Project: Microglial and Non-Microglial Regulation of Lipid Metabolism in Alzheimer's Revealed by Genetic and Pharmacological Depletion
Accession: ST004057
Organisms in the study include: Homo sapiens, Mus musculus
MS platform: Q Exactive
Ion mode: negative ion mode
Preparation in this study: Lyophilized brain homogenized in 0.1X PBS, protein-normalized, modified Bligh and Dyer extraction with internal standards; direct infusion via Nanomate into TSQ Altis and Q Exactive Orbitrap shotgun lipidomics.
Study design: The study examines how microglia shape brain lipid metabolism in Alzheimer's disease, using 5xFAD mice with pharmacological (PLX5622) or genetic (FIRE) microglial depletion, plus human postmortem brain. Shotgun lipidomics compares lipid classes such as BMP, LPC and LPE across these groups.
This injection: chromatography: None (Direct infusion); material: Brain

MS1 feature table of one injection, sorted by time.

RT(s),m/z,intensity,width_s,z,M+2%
79,685.550,3.1e4,3,-,-
79,818.484,3.1e4,8,-,-
79,758.566,3.1e4,5,-,-
79,852.638,2.9e4,3,-,-
79,845.606,2.9e4,7,-,-
79,742.493,2.8e4,7,-,-
79,506.322,2.8e4,5,-,-
79,831.485,2.6e4,9,-,-
80,718.531,4.2e4,6,-,-
80,865.667,3.0e4,6,-,-
80,906.592,2.7e4,4,-,-
80,806.498,2.4e4,7,-,-
80,833.516,3.4e4,12,-,-
80,526.954,3.3e4,5,-,-
80,591.399,3.3e4,10,-,-
81,760.483,3.8e4,4,-,-
81,759.469,3.8e4,7,-,-
81,825.928,3.8e4,7,-,-
83,632.508,4.4e4,12,-,-
83,506.322,4.4e4,5,-,-
83,880.608,4.3e4,8,-,-
83,609.946,4.3e4,10,-,-
83,509.953,4.1e4,3,-,-
83,585.123,3.1e4,5,-,-
83,724.429,2.8e4,5,-,-
83,851.523,2.7e4,5,-,-
83,916.650,2.6e4,3,-,-
84,833.502,3.4e4,12,-,-
84,874.649,3.9e4,4,-,-
84,753.559,3.8e4,9,-,-
84,877.623,3.8e4,10,-,-
84,824.525,3.7e4,5,-,-
84,814.514,3.7e4,6,-,-
84,718.535,3.6e4,7,-,-
84,875.489,3.4e4,4,-,-
84,856.514,3.2e4,7,-,-
84,730.562,3.1e4,6,-,-
84,783.566,2.5e4,5,-,-
87,571.108,4.4e4,15,-,-
87,823.539,4.1e4,3,-,-
87,847.501,3.8e4,7,-,-
87,838.537,2.8e4,2,-,-
87,820.539,2.5e4,4,-,-
88,819.609,2.9e4,6,-,-
88,818.605,2.3e4,4,-,-
89,870.617,2.8e4,3,-,-
89,904.513,3.7e4,20,-,-
89,740.515,2.1e4,4,-,-
89,840.363,1.9e4,7,-,-
90,702.540,4.7e4,10,-,-
90,779.477,4.5e4,15,-,-
90,873.592,4.1e4,5,-,-
90,886.441,4.1e4,7,-,-
90,958.916,3.9e4,5,-,-
90,776.477,3.6e4,8,-,-
90,783.529,3.6e4,20,-,-
90,645.127,2.8e4,4,-,-
91,858.654,4.7e4,18,-,-
91,751.425,4.6e4,7,-,-
91,874.649,4.6e4,3,-,-
91,821.465,4.4e4,18,-,-
91,807.674,4.3e4,9,-,-
91,834.574,4.3e4,12,-,-
91,868.945,4.2e4,5,-,-
91,523.228,4.0e4,4,-,-
91,846.478,3.9e4,5,-,-
91,746.556,3.8e4,12,-,-
91,746.408,3.8e4,3,-,-
91,903.520,3.7e4,12,-,-
91,511.105,3.6e4,9,-,-
91,819.571,3.4e4,8,-,-
91,921.925,3.2e4,5,-,-
91,758.566,3.0e4,7,-,-
91,845.542,4.3e4,19,-,-
91,760.944,3.3e4,12,-,-
92,893.617,4.4e4,8,-,-
92,887.843,4.2e4,20,-,-
92,847.501,4.5e4,7,-,-
92,768.456,4.5e4,17,-,-
92,866.515,3.9e4,12,-,-
92,877.669,3.5e4,8,-,-
92,629.373,3.3e4,12,-,-
92,889.668,3.2e4,8,-,-
92,858.923,3.1e4,4,-,-
92,821.606,2.9e4,5,-,-
93,800.562,4.0e4,9,-,-
93,820.639,3.9e4,7,-,-
93,680.571,4.2e4,14,-,-
94,545.318,4.4e4,8,-,-
94,760.483,4.3e4,15,-,-
94,804.933,3.8e4,9,-,-
94,591.399,3.1e4,13,-,-
94,820.539,2.8e4,11,-,-
94,619.285,4.7e4,15,-,-
95,760.581,3.1e4,7,-,-
95,825.928,3.7e4,6,-,-
95,741.500,3.6e4,4,-,-
95,802.493,3.3e4,17,-,-
96,791.596,3.4e4,6,-,-
97,592.945,4.4e4,12,-,-
97,542.371,4.4e4,14,-,-
97,509.373,4.3e4,16,-,-
97,941.800,4.0e4,12,-,-
97,858.549,2.6e4,6,-,-
97,759.469,4.7e4,7,-,-
97,908.919,4.4e4,8,-,-
97,781.512,4.4e4,18,-,-
97,895.577,4.3e4,15,-,-
97,641.524,4.3e4,12,-,-
97,524.296,4.3e4,16,-,-
97,870.924,4.3e4,13,-,-
97,877.623,4.3e4,23,-,-
97,806.499,4.2e4,14,-,-
97,585.123,3.6e4,19,-,-
98,526.954,4.1e4,6,-,-
98,879.496,4.0e4,11,-,-
98,754.549,3.9e4,11,-,-
98,877.668,3.4e4,15,-,-
98,523.228,2.9e4,6,-,-
99,819.571,4.5e4,14,-,-
99,876.482,3.3e4,17,-,-
99,590.497,4.4e4,18,-,-
99,804.934,3.2e4,2,-,-
99,852.523,3.1e4,4,-,-
99,685.550,2.7e4,6,-,-
100,866.515,2.7e4,4,-,-
100,821.465,4.2e4,9,-,-
100,824.526,3.7e4,4,-,-
100,970.917,3.1e4,17,-,-
100,567.443,2.2e4,9,-,-
101,568.264,2.9e4,5,-,-
101,787.501,2.7e4,2,-,-
102,656.572,4.0e4,6,-,-
102,807.569,4.0e4,8,-,-
102,604.476,3.4e4,5,-,-
102,754.512,3.3e4,19,-,-
102,709.940,3.2e4,6,-,-
102,947.580,3.1e4,5,-,-
102,807.674,3.4e4,3,-,-
103,689.482,4.3e4,19,-,-
103,747.432,4.2e4,5,-,-
103,772.581,4.2e4,19,-,-
103,801.481,4.1e4,21,-,-
103,870.617,4.0e4,11,-,-
103,814.513,3.9e4,4,-,-
103,833.517,3.9e4,6,-,-
103,875.924,3.8e4,4,-,-
103,810.940,3.8e4,18,-,-
103,818.605,3.4e4,6,-,-
103,795.593,3.3e4,8,-,-
103,758.566,2.9e4,5,-,-
104,751.425,4.3e4,13,-,-
104,866.499,3.4e4,5,-,-
104,537.265,2.9e4,5,-,-
104,738.537,2.8e4,6,-,-
104,658.430,2.8e4,5,-,-
105,641.524,3.6e4,6,-,-
105,921.845,3.6e4,9,-,-
105,715.564,3.5e4,5,-,-
105,527.443,3.4e4,4,-,-
105,511.105,3.3e4,8,-,-
105,714.504,2.6e4,4,-,-
106,858.550,3.0e4,5,-,-
106,571.108,2.7e4,4,-,-
106,923.608,4.0e4,10,-,-
106,718.536,3.4e4,3,-,-
107,866.515,4.3e4,3,-,-
107,760.945,4.2e4,6,-,-
107,628.379,4.1e4,17,-,-
108,970.917,3.0e4,4,-,-
108,524.296,4.4e4,6,-,-
108,753.559,4.1e4,4,-,-
108,619.285,3.7e4,5,-,-
108,715.564,3.0e4,3,-,-
108,866.500,2.9e4,3,-,-
108,849.572,2.8e4,7,-,-
108,760.581,2.8e4,5,-,-
108,573.481,2.7e4,5,-,-
108,868.540,2.6e4,5,-,-
109,509.373,3.7e4,5,-,-
109,565.366,3.2e4,3,-,-
109,876.482,3.0e4,2,-,-
109,911.463,2.8e4,12,-,-
109,950.441,2.3e4,4,-,-
109,831.485,2.3e4,6,-,-
113,544.369,1.6e4,4,-,-
113,821.606,1.9e4,3,-,-
113,703.543,1.5e4,5,-,-
114,905.598,1.3e4,4,-,-
115,856.515,2.4e4,7,-,-
115,851.589,2.4e4,8,-,-
115,628.379,2.2e4,4,-,-
115,846.478,2.0e4,3,-,-
115,913.460,2.3e4,4,-,-
115,864.612,2.1e4,4,-,-
116,802.493,3.1e4,4,-,-
116,506.322,3.1e4,5,-,-
116,775.931,2.3e4,5,-,-
116,818.606,2.1e4,4,1,-
117,873.593,3.5e4,6,-,-
117,770.932,3.2e4,8,-,-
118,688.946,2.3e4,6,-,-
118,904.514,4.3e4,9,-,-
118,807.569,3.5e4,5,-,-
118,633.501,3.5e4,6,-,-
118,886.441,3.3e4,7,-,-
118,889.667,3.1e4,7,-,-
118,655.504,3.1e4,5,-,-
118,565.367,2.9e4,5,-,-
119,904.926,3.0e4,3,-,-
119,681.500,4.5e4,15,-,-
119,848.561,4.1e4,6,-,-
119,619.285,3.6e4,13,-,-
119,846.478,3.5e4,5,-,-
119,810.941,2.9e4,10,-,-
120,852.524,4.6e4,13,-,-
120,656.572,4.5e4,13,-,-
120,849.593,4.4e4,16,-,-
120,730.561,4.0e4,4,-,-
120,590.497,4.0e4,9,-,-
120,684.471,3.7e4,4,-,-
120,903.520,3.6e4,4,-,-
120,835.575,3.2e4,5,-,-
120,704.941,2.8e4,4,-,-
120,858.654,3.9e4,12,-,-
120,746.556,3.7e4,13,-,-
120,970.936,3.6e4,8,-,-
120,754.548,3.3e4,8,-,-
121,820.639,2.8e4,4,-,-
121,645.126,2.4e4,6,-,-
121,872.516,4.6e4,10,-,-
121,832.540,3.8e4,8,-,-
121,809.562,3.4e4,5,-,-
122,613.493,3.3e4,6,-,-
122,825.928,3.5e4,4,-,-
123,941.800,3.3e4,9,-,-
123,864.612,2.6e4,6,-,-
125,884.444,4.1e4,8,-,-
125,866.515,4.1e4,5,-,-
125,821.465,4.0e4,7,-,-
125,875.489,3.0e4,9,-,-
125,936.916,2.8e4,4,-,-
125,780.407,3.9e4,6,-,-
125,685.588,3.9e4,15,-,-
125,581.430,2.9e4,5,-,-
125,831.485,2.8e4,6,-,-
126,820.639,3.1e4,4,-,-
126,904.595,2.9e4,7,-,-
127,781.556,4.4e4,12,-,-
127,870.618,4.2e4,24,-,-
127,776.495,4.0e4,2,-,-
127,908.920,3.0e4,4,-,-
127,886.441,4.5e4,10,-,-
127,902.634,3.7e4,7,-,-
127,591.399,3.6e4,15,-,-
128,898.485,4.7e4,19,-,-
128,833.517,4.2e4,16,-,-
128,631.541,3.9e4,8,-,-
128,710.947,3.1e4,4,-,-
128,819.570,2.9e4,7,-,-
128,807.674,4.2e4,10,-,-
128,770.565,3.9e4,5,-,-
129,620.942,4.6e4,3,-,-
129,887.843,4.3e4,11,-,-
129,955.926,3.9e4,8,-,-
129,809.562,3.6e4,8,-,-
129,506.322,3.6e4,14,-,-
129,958.917,3.5e4,6,-,-
129,776.477,3.3e4,3,-,-
129,715.564,4.4e4,23,-,-
129,702.541,4.3e4,3,-,-
129,741.500,3.7e4,10,-,-
129,872.517,3.3e4,5,-,-
130,898.505,4.6e4,13,-,-
130,511.105,3.9e4,5,-,-
130,816.545,3.8e4,8,-,-
130,950.440,2.6e4,5,-,-
130,746.408,3.9e4,13,-,-
131,872.633,4.6e4,17,-,-
131,807.569,4.4e4,10,-,-
131,876.482,4.1e4,20,-,-
131,822.478,3.6e4,6,-,-
131,952.927,3.1e4,7,-,-
131,944.506,4.5e4,17,-,-
131,925.921,3.5e4,5,-,-
132,651.472,4.3e4,7,-,-
132,819.609,3.7e4,7,-,-
133,751.425,4.7e4,33,-,-
133,776.478,4.5e4,4,-,-
133,633.501,4.3e4,10,-,-
133,542.371,4.1e4,2,-,-
133,916.506,4.0e4,12,-,-
133,874.649,3.7e4,25,-,-
133,527.444,3.5e4,4,-,-
133,565.366,3.0e4,6,-,-
134,754.548,4.3e4,7,-,-
134,807.675,4.2e4,12,-,-
134,821.606,3.6e4,8,-,-
134,531.302,4.7e4,22,-,-
134,656.572,4.6e4,7,-,-
134,821.465,4.6e4,17,-,-
134,823.540,4.5e4,7,-,-
134,685.550,4.1e4,9,-,-
134,747.432,4.1e4,28,-,-
134,628.379,4.0e4,14,-,-
134,526.954,4.0e4,14,-,-
134,889.668,3.6e4,5,-,-
134,852.523,3.4e4,5,-,-
134,620.942,3.2e4,4,-,-
134,613.493,3.1e4,4,-,-
135,632.507,4.3e4,39,-,-
135,845.542,4.2e4,14,-,-
135,806.499,4.0e4,8,-,-
135,866.500,3.6e4,8,-,-
135,820.540,2.6e4,8,-,-
136,780.408,4.5e4,16,-,-
136,846.478,4.0e4,5,-,-
136,879.497,3.7e4,16,-,-
136,746.557,3.4e4,7,-,-
138,818.606,2.6e4,4,-,-
138,565.366,2.2e4,4,-,-
138,861.545,3.9e4,5,-,-
138,741.500,3.6e4,3,-,-
138,768.455,3.3e4,4,-,-
138,810.940,3.3e4,7,-,-
138,629.373,3.0e4,6,-,-
139,746.408,3.2e4,5,-,-
139,571.108,3.1e4,15,-,-
140,848.562,4.3e4,3,-,-
140,531.302,3.1e4,6,-,-
140,772.580,4.2e4,10,-,-
141,685.587,3.6e4,5,-,-
141,889.668,2.7e4,11,-,-
141,676.945,4.5e4,8,-,-
141,760.483,4.2e4,4,-,-
141,807.569,4.1e4,14,-,-
141,689.482,3.5e4,5,-,-
142,879.497,4.6e4,13,-,-
142,814.513,4.2e4,11,-,-
142,902.634,3.8e4,5,-,-
142,709.940,3.8e4,10,-,-
142,770.565,3.8e4,9,-,-
142,568.264,3.7e4,5,-,-
142,919.596,3.5e4,5,-,-
142,923.608,3.4e4,14,-,-
142,918.830,3.4e4,3,-,-
142,620.942,3.0e4,4,-,-
142,702.541,4.6e4,6,-,-
142,916.506,3.8e4,7,-,-
142,656.572,3.5e4,6,-,-
142,776.476,3.3e4,5,-,-
142,604.476,3.1e4,6,-,-
143,542.949,4.3e4,10,-,-
143,802.493,3.8e4,7,-,-
143,791.596,3.3e4,4,-,-
143,768.454,3.5e4,4,-,-
143,627.528,2.6e4,5,-,-
144,542.372,3.2e4,12,-,-
144,904.926,4.0e4,5,-,-
144,626.948,3.6e4,9,-,-
144,738.536,3.6e4,6,-,-
144,908.920,3.3e4,3,-,-
144,832.540,3.1e4,5,-,-
144,816.544,2.5e4,4,-,-
145,825.928,4.2e4,11,-,-
145,875.924,3.4e4,8,-,-
146,746.556,3.4e4,4,-,-
146,877.668,3.3e4,5,-,-
147,718.531,4.4e4,16,-,-
147,875.489,2.9e4,3,-,-
147,806.499,2.6e4,3,-,-
149,604.476,2.8e4,4,-,-
149,921.925,2.5e4,4,-,-
149,919.596,2.5e4,2,-,-
149,754.549,4.4e4,3,-,-
149,776.495,3.7e4,6,-,-
149,523.228,3.7e4,4,-,-
149,576.951,3.1e4,5,-,-
151,675.938,3.3e4,4,-,-
151,633.501,4.2e4,7,-,-
151,627.528,4.0e4,7,-,-
151,783.529,4.0e4,8,-,-
152,689.482,3.7e4,7,-,-
152,846.478,3.6e4,9,-,-
152,904.594,3.2e4,5,-,-
152,746.557,4.7e4,14,-,-
152,620.942,4.6e4,11,-,-
152,845.606,4.6e4,14,-,-
152,626.948,4.6e4,12,-,-
152,776.477,4.4e4,6,-,-
152,856.495,4.1e4,5,-,-
152,741.500,3.6e4,11,-,-
152,565.366,3.4e4,11,-,-
152,780.408,3.3e4,4,-,-
153,746.408,4.4e4,8,-,-
153,958.916,4.3e4,19,-,-
153,818.579,3.6e4,5,-,-
153,531.302,3.5e4,4,-,-
153,872.516,4.5e4,20,-,-
153,768.455,3.8e4,8,-,-
